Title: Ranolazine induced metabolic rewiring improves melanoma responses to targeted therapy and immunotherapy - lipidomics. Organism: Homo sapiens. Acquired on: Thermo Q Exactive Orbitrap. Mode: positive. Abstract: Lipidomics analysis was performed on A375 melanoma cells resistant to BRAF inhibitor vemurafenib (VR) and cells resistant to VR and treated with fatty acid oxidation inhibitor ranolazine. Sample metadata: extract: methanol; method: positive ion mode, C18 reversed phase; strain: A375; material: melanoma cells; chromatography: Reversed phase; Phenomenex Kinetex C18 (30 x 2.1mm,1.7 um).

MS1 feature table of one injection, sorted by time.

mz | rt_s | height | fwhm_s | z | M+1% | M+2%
253.1049 | 123 | 4.1e4 | 9 | - | - | -
405.3354 | 123 | 4.0e4 | 9 | - | - | -
471.2726 | 123 | 3.9e4 | 5 | - | - | -
171.1494 | 124 | 2.3e5 | 142 | - | - | -
327.2900 | 124 | 2.2e5 | 5 | - | - | -
420.3322 | 124 | 2.2e5 | 19 | - | - | -
345.3001 | 124 | 1.6e5 | 5 | - | - | -
539.4791 | 124 | 1.2e5 | 15 | - | - | -
228.2324 | 124 | 1.1e5 | 27 | - | - | -
295.1153 | 124 | 8.3e4 | 34 | - | - | -
343.1738 | 124 | 7.5e4 | 37 | - | - | -
465.2818 | 124 | 6.8e4 | 37 | - | - | -
387.1996 | 124 | 6.6e4 | 34 | - | - | -
337.1628 | 124 | 6.0e4 | 16 | - | - | -
505.2765 | 124 | 6.0e4 | 35 | - | - | -
327.1797 | 124 | 6.0e4 | 40 | - | - | -
295.1532 | 124 | 5.9e4 | 20 | - | - | -
359.2179 | 124 | 5.5e4 | 10 | - | - | -
427.2313 | 124 | 4.9e4 | 8 | - | - | -
269.0998 | 124 | 4.7e4 | 8 | - | - | -
423.2143 | 124 | 4.6e4 | 15 | - | - | -
351.1785 | 124 | 4.6e4 | 9 | - | - | -
365.1053 | 124 | 4.5e4 | 13 | - | - | -
287.1484 | 124 | 4.5e4 | 8 | - | - | -
365.1949 | 124 | 4.3e4 | 8 | - | - | -
187.0969 | 124 | 4.2e4 | 33 | - | - | -
425.2523 | 124 | 3.7e4 | 9 | - | - | -
455.3349 | 126 | 2.8e5 | 5 | - | - | -
415.3422 | 126 | 2.3e5 | 5 | - | - | -
399.3474 | 126 | 2.1e5 | 30 | - | - | -
438.2441 | 126 | 1.6e5 | 15 | - | - | -
363.2527 | 126 | 1.4e5 | 15 | - | - | -
459.2702 | 126 | 1.3e5 | 52 | - | - | -
457.2410 | 126 | 1.0e5 | 28 | - | - | -
341.1578 | 126 | 9.8e4 | 33 | - | - | -
411.2251 | 126 | 7.3e4 | 15 | - | - | -
437.2868 | 126 | 7.1e4 | 46 | - | - | -
269.2114 | 126 | 7.1e4 | 118 | - | - | -
267.1206 | 126 | 5.4e4 | 11 | - | - | -
1047.7460 | 127 | 3.2e5 | 5 | 1 | 64 | -
